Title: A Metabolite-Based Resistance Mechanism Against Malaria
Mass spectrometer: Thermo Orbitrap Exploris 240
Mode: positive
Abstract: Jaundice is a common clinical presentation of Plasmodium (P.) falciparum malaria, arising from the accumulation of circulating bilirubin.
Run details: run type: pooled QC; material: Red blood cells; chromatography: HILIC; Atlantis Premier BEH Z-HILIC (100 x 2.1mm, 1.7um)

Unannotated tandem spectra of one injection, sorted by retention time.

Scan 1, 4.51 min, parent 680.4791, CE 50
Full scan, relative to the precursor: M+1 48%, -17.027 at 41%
96.0202 : 91,
101.3658 : 91,
103.7385 : 100,
137.8641 : 98,
139.3468 : 81,
147.0778 : 81,
148.3639 : 87,
153.4616 : 93

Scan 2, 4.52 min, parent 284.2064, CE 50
53.8530 : 82,
64.3794 : 94,
85.1369 : 76,
108.4432 : 88,
125.7279 : 89,
211.8137 : 100

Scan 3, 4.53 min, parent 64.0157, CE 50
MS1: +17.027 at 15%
60.7711 : 100

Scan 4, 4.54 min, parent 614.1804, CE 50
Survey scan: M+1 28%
93.0391 : 19,
495.1505 : 49,
496.1549 : 78,
555.1677 : 88,
614.1796 : 100

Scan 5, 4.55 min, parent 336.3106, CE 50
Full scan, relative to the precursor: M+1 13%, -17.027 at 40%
51.9312 : 88,
105.9293 : 95,
306.1789 : 100,
306.2294 : 80

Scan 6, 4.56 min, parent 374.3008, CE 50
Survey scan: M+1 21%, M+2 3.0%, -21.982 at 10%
54.4928 : 84,
58.7902 : 78,
63.8297 : 81,
126.3212 : 95,
151.5733 : 100,
295.9961 : 81

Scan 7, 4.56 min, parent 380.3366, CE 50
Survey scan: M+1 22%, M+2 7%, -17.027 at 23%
53.5291 : 77,
92.4119 : 99,
120.6168 : 79,
133.5974 : 91,
237.7862 : 100

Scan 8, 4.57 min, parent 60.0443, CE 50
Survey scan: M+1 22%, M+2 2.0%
42.0338 : 1,
43.0178 : 36,
60.0443 : 100

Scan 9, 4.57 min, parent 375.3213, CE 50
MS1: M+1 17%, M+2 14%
53.7616 : 94,
74.3319 : 77,
76.7871 : 80,
94.3362 : 83,
94.3675 : 82,
94.5096 : 100,
102.1531 : 85,
103.4198 : 81,
122.4667 : 87,
326.4637 : 95,
339.4092 : 94

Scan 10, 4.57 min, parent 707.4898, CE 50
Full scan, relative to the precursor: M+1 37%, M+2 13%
128.8318 : 93,
151.8534 : 100,
363.8810 : 92,
427.8047 : 97

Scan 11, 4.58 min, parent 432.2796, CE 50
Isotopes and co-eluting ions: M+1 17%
59.4549 : 92,
62.2282 : 98,
77.0121 : 93,
277.8110 : 100

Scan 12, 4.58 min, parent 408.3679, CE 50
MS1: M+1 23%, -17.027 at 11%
50.2786 : 98,
190.1415 : 97,
253.1787 : 100

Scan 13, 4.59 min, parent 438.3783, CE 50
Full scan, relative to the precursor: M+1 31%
57.3359 : 49,
89.0600 : 100,
168.4852 : 64,
246.6573 : 54

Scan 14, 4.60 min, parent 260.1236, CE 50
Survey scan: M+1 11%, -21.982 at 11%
58.0650 : 60,
86.0074 : 42,
94.0750 : 42,
97.9776 : 40,
137.9958 : 37,
201.1999 : 44,
228.0981 : 100

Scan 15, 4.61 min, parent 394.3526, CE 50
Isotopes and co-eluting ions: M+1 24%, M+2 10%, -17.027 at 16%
69.9461 : 76,
89.0595 : 100,
116.8921 : 78,
119.0721 : 74,
134.0953 : 78

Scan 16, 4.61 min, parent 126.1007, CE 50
40.1894 : 10,
40.7006 : 8,
109.0746 : 33,
126.1010 : 100

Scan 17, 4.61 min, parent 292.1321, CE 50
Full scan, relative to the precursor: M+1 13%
60.0808 : 95,
113.5816 : 75,
117.5264 : 100,
160.8636 : 84,
167.6789 : 84

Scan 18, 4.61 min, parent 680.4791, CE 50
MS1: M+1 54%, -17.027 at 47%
94.1427 : 88,
94.9551 : 81,
408.0998 : 84,
537.3310 : 100

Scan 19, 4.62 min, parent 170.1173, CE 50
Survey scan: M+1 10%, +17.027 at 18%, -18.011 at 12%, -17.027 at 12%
55.0543 : 100

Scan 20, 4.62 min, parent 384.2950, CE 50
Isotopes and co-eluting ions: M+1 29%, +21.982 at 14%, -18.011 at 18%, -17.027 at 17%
59.0491 : 87,
70.1543 : 87,
82.7544 : 89,
124.7390 : 92,
142.9818 : 100

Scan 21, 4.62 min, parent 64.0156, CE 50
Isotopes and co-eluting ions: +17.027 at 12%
40.8668 : 82,
43.9750 : 81,
44.3639 : 78,
45.6505 : 86,
46.4494 : 86,
46.4702 : 88,
47.6909 : 95,
49.1535 : 100,
49.4351 : 83,
51.9259 : 80,
53.1878 : 92,
56.9569 : 84,
58.4780 : 94,
62.5143 : 97

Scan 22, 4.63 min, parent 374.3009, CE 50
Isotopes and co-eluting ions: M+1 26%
51.1696 : 84,
55.1970 : 89,
55.2905 : 75,
56.5642 : 99,
109.3674 : 88,
112.7489 : 89,
154.6837 : 100,
167.2564 : 100,
180.3218 : 88

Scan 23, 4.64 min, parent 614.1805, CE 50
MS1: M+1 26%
237.1006 : 9,
495.1460 : 40,
496.1555 : 73,
535.4600 : 9,
555.1660 : 64,
614.1796 : 100

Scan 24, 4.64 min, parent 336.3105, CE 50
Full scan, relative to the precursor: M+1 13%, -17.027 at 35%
51.8681 : 92,
52.3012 : 100,
70.5224 : 84

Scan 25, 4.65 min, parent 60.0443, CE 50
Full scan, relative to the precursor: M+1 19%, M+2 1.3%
42.0338 : 1,
43.0178 : 37,
60.0444 : 100

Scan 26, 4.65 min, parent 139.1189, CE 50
47.0533 : 11,
92.1104 : 100,
121.0401 : 34

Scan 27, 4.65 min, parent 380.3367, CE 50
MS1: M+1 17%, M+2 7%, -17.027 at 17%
124.2458 : 75,
137.2252 : 82,
180.2875 : 91,
256.0237 : 100,
317.5313 : 89

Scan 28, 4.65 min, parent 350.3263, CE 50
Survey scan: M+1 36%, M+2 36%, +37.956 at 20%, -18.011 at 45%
73.1722 : 99,
92.5263 : 84,
104.6938 : 93,
147.5694 : 89,
183.9563 : 100

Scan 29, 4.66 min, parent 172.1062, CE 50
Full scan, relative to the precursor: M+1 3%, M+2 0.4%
67.0541 : 2,
99.0900 : 2,
109.0743 : 9,
113.0690 : 2,
126.1008 : 100,
172.1060 : 2

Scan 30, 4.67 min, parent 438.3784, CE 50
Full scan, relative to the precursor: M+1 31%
51.2550 : 42,
56.2478 : 35,
61.9178 : 34,
76.4417 : 34,
88.4005 : 36,
89.0598 : 100,
89.4504 : 33,
133.0858 : 44,
228.4292 : 54

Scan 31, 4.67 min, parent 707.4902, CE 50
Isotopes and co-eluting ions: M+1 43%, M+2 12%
98.7035 : 99,
213.7153 : 100,
510.5437 : 94

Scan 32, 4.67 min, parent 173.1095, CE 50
51.5071 : 28,
71.2821 : 27,
126.1016 : 63,
127.1046 : 100,
146.4821 : 26,
149.8500 : 26

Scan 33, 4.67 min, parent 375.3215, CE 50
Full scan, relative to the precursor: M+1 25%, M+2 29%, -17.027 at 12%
53.2673 : 86,
53.7444 : 98,
64.2806 : 93,
64.7849 : 97,
132.1085 : 84,
218.8513 : 100

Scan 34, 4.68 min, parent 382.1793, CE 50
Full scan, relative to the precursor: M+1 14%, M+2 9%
66.9927 : 20,
74.9448 : 18,
84.0444 : 20,
95.0912 : 20,
126.0241 : 25,
185.0972 : 100,
216.0371 : 23

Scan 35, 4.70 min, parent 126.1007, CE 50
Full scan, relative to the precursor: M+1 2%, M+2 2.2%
97.0741 : 3,
99.0901 : 7,
109.0743 : 39,
126.1008 : 100

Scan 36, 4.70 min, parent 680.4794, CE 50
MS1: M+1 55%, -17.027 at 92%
153.3016 : 86,
154.7104 : 75,
265.3082 : 100,
520.1501 : 85

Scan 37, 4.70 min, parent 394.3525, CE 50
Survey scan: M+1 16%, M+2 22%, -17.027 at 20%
89.0601 : 60,
98.8710 : 61,
110.9184 : 50,
134.0956 : 50,
184.9410 : 52,
249.9244 : 56,
306.8516 : 60,
394.3487 : 100

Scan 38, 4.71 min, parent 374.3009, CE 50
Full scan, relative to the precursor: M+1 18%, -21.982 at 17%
120.0602 : 100,
281.3363 : 87

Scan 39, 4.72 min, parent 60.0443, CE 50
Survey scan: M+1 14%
42.0337 : 1,
43.0178 : 36,
60.0443 : 100

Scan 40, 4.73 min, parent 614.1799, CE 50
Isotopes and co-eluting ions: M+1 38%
89.0597 : 9,
106.0091 : 10,
285.3399 : 10,
415.2990 : 10,
466.1085 : 12,
481.1273 : 9,
495.1462 : 48,
496.1547 : 89,
555.1660 : 88,
586.8314 : 9,
614.1779 : 100

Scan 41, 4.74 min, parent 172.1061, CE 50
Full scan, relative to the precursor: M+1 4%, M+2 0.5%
99.0900 : 2,
109.0743 : 11,
126.1009 : 100

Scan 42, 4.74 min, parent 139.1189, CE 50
46.0644 : 8,
47.0532 : 9,
92.1102 : 100,
121.0391 : 10

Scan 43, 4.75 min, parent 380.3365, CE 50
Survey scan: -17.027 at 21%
65.9384 : 81,
66.7237 : 70,
83.6810 : 68,
87.1944 : 75,
89.0598 : 100,
131.9271 : 75

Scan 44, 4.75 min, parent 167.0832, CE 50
104.0574 : 10,
108.0524 : 2,
120.0808 : 13,
121.0842 : 100

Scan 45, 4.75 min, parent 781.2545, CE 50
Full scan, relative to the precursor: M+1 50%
118.1404 : 3,
194.1414 : 3,
353.7111 : 4,
395.9566 : 4,
468.0998 : 5,
482.1215 : 5,
483.1262 : 13,
496.1327 : 4,
497.1417 : 42,
498.1501 : 55,
498.2373 : 6,
557.1630 : 78,
616.1751 : 100,
726.8999 : 4

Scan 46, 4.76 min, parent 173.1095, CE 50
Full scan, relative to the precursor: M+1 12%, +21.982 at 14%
49.3010 : 13,
56.4479 : 12,
73.9768 : 13,
85.3099 : 13,
124.3623 : 13,
126.1009 : 65,
127.1050 : 100

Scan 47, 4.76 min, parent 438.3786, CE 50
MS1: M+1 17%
81.0700 : 48,
89.0596 : 100,
94.1303 : 49,
194.1694 : 50

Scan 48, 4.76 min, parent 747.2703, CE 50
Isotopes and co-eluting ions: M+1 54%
490.9832 : 22,
497.1453 : 37,
498.1517 : 45,
557.1627 : 86,
563.8600 : 20,
616.1735 : 100

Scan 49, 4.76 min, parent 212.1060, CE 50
58.0652 : 100,
109.9010 : 32,
168.0687 : 36

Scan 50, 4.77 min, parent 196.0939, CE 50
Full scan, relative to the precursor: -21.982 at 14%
46.3390 : 87,
54.9640 : 100,
76.2314 : 82,
128.5468 : 85

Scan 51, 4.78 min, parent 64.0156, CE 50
52.9755 : 100

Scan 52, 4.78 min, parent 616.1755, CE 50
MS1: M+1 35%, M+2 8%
467.0942 : 3,
468.1042 : 4,
470.1198 : 1,
481.1064 : 2,
482.1190 : 8,
483.1264 : 13,
484.1320 : 2,
496.1359 : 3,
497.1418 : 41,
498.1497 : 65,
557.1627 : 66,
616.1755 : 100

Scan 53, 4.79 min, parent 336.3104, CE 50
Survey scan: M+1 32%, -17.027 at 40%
55.8570 : 85,
69.9352 : 91,
138.2603 : 100,
138.6026 : 97,
233.0902 : 90,
248.5556 : 87

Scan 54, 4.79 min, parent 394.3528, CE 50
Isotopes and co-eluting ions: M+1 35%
55.7448 : 79,
56.0628 : 100,
61.0204 : 91

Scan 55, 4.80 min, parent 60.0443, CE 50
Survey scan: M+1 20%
42.0338 : 1,
43.0178 : 36,
60.0443 : 100

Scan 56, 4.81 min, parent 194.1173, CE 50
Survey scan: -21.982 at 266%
58.0651 : 43,
107.0487 : 37,
135.0442 : 100,
194.1182 : 77

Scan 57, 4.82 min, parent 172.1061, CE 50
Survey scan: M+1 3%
109.0743 : 10,
113.0693 : 3,
126.1008 : 100,
137.0694 : 2,
172.1062 : 2

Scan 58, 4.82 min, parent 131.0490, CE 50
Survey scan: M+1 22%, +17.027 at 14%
44.0494 : 14,
81.0684 : 9,
86.0965 : 57,
103.0541 : 100

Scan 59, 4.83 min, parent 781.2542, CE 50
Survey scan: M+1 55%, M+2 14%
94.1313 : 3,
468.1029 : 5,
469.1152 : 3,
482.1204 : 5,
483.1277 : 11,
497.1413 : 35,
498.1501 : 65,
557.1627 : 83,
611.3266 : 3,
616.1761 : 100

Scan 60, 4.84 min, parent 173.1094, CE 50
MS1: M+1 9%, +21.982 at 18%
48.4519 : 9,
55.1010 : 8,
59.5097 : 8,
62.9255 : 9,
126.1006 : 61,
127.1048 : 100,
128.6585 : 8,
165.3225 : 7

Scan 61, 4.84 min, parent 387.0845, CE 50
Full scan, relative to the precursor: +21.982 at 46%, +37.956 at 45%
60.9878 : 60,
119.0284 : 61,
178.0168 : 66,
223.0138 : 100

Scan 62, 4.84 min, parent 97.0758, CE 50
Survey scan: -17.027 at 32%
95.0914 : 12,
97.0760 : 100

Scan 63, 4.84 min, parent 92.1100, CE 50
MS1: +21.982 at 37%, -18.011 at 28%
44.0486 : 23,
46.0643 : 45,
47.0532 : 100,
92.1103 : 54

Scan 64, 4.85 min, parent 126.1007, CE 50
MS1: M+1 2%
97.0743 : 3,
99.0898 : 6,
109.0742 : 33,
126.1008 : 100

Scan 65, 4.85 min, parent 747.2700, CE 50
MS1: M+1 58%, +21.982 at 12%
90.9237 : 8,
201.0530 : 9,
469.1671 : 8,
497.1445 : 39,
498.1522 : 56,
505.0952 : 9,
557.1609 : 70,
616.1777 : 100

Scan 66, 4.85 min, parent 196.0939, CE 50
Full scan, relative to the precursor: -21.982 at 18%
45.0334 : 82,
45.0447 : 84,
51.9399 : 68,
152.0566 : 100

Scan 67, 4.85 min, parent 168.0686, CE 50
103.0533 : 15,
120.0807 : 100,
121.0844 : 40,
122.0879 : 98,
150.0549 : 14,
168.0685 : 56

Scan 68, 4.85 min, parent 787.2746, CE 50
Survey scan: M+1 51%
226.0276 : 17,
332.6724 : 13,
387.2137 : 13,
394.3330 : 12,
441.4441 : 13,
497.1432 : 51,
498.1482 : 52,
557.1656 : 90,
569.0846 : 12,
616.1786 : 100

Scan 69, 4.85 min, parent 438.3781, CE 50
60.0530 : 41,
89.0596 : 100,
100.8801 : 47,
133.0858 : 69,
175.0005 : 44

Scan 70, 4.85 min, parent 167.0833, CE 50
94.0732 : 2,
104.0575 : 11,
120.0807 : 14,
121.0842 : 100,
132.0523 : 2

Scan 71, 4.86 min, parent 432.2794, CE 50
54.9192 : 89,
61.5116 : 87,
74.4855 : 100,
79.9748 : 68,
89.0601 : 100,
90.8528 : 78,
142.8069 : 85,
183.7247 : 77

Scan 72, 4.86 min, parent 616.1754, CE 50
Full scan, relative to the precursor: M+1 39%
467.0960 : 2,
468.1033 : 4,
469.1097 : 1,
470.1187 : 1,
471.1234 : 1,
481.1104 : 2,
482.1183 : 7,
483.1261 : 11,
496.1330 : 3,
497.1419 : 38,
498.1497 : 58,
543.1449 : 1,
557.1627 : 60,
616.1760 : 100

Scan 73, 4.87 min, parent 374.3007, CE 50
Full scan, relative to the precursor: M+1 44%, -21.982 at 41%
50.1568 : 86,
60.2646 : 82,
90.4286 : 100,
102.8737 : 97,
110.7978 : 86,
131.4189 : 88,
180.2825 : 84,
216.1449 : 91,
221.6470 : 81

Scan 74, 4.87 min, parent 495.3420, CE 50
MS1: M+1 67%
120.0812 : 100,
153.8091 : 42,
167.1727 : 35,
400.6819 : 36

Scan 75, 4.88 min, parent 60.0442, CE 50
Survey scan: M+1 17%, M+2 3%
42.0337 : 1,
43.0178 : 36,
60.0443 : 100

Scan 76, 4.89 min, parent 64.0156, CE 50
61.0044 : 100

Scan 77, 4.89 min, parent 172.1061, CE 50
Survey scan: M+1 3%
109.0742 : 10,
113.0691 : 3,
126.1008 : 100,
137.0691 : 2,
172.1063 : 3

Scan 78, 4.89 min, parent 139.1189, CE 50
46.0642 : 4,
47.0532 : 13,
92.1102 : 100,
139.1212 : 6

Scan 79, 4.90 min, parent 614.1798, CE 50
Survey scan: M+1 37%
102.9708 : 8,
231.7632 : 8,
236.0916 : 8,
481.1287 : 12,
495.1486 : 49,
496.1560 : 85,
525.1703 : 9,
555.1659 : 83,
614.1807 : 100

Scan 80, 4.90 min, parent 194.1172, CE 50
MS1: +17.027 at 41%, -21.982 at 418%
46.6117 : 22,
46.8094 : 21,
69.2643 : 20,
69.7217 : 23,
87.1025 : 19,
135.0438 : 100,
169.6494 : 21,
194.1178 : 43

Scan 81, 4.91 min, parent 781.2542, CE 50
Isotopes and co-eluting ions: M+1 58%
105.0132 : 3,
348.8508 : 3,
412.8536 : 3,
468.1078 : 5,
482.1203 : 7,
483.1255 : 12,
497.1414 : 40,
497.2243 : 4,
498.1501 : 54,
551.0967 : 3,
557.1630 : 83,
616.1763 : 100,
616.3029 : 6

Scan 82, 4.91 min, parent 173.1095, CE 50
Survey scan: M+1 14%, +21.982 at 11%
71.9757 : 9,
110.0774 : 14,
126.1012 : 61,
127.1051 : 100,
136.9593 : 8

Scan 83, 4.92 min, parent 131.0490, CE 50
44.0494 : 13,
86.0963 : 100,
88.0758 : 9,
103.0542 : 98

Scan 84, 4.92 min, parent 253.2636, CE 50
53.2645 : 17,
61.1790 : 19,
120.3256 : 22,
129.2241 : 19,
138.7299 : 19,
253.2642 : 100

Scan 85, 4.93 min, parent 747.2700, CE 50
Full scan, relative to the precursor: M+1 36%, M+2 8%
107.8534 : 7,
313.0035 : 7,
483.1254 : 11,
497.1432 : 41,
498.1524 : 60,
557.1647 : 90,
616.1747 : 100

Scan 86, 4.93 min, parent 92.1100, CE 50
42.0339 : 26,
44.0487 : 18,
46.0642 : 63,
47.0531 : 100,
92.1101 : 74

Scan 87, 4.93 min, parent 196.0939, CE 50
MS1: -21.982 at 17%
64.0298 : 54,
80.9966 : 45,
95.1206 : 56,
152.0568 : 100

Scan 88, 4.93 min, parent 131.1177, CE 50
44.0495 : 12,
86.0963 : 100,
88.0758 : 5,
103.0541 : 32,
131.1179 : 25

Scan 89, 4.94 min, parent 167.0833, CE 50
94.0730 : 2,
104.0574 : 9,
108.0527 : 2,
120.0806 : 14,
121.0842 : 100,
132.0523 : 3

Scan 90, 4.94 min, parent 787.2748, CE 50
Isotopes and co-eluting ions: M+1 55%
497.1386 : 21,
498.1537 : 58,
527.5150 : 12,
557.1632 : 72,
616.1765 : 100,
702.7444 : 15

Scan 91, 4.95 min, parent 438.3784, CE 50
50.2147 : 53,
51.1027 : 47,
64.1596 : 58,
67.0166 : 50,
79.8159 : 60,
89.0597 : 100,
94.3441 : 46,
186.5880 : 62,
186.7050 : 54,
211.9779 : 48,
237.4258 : 52
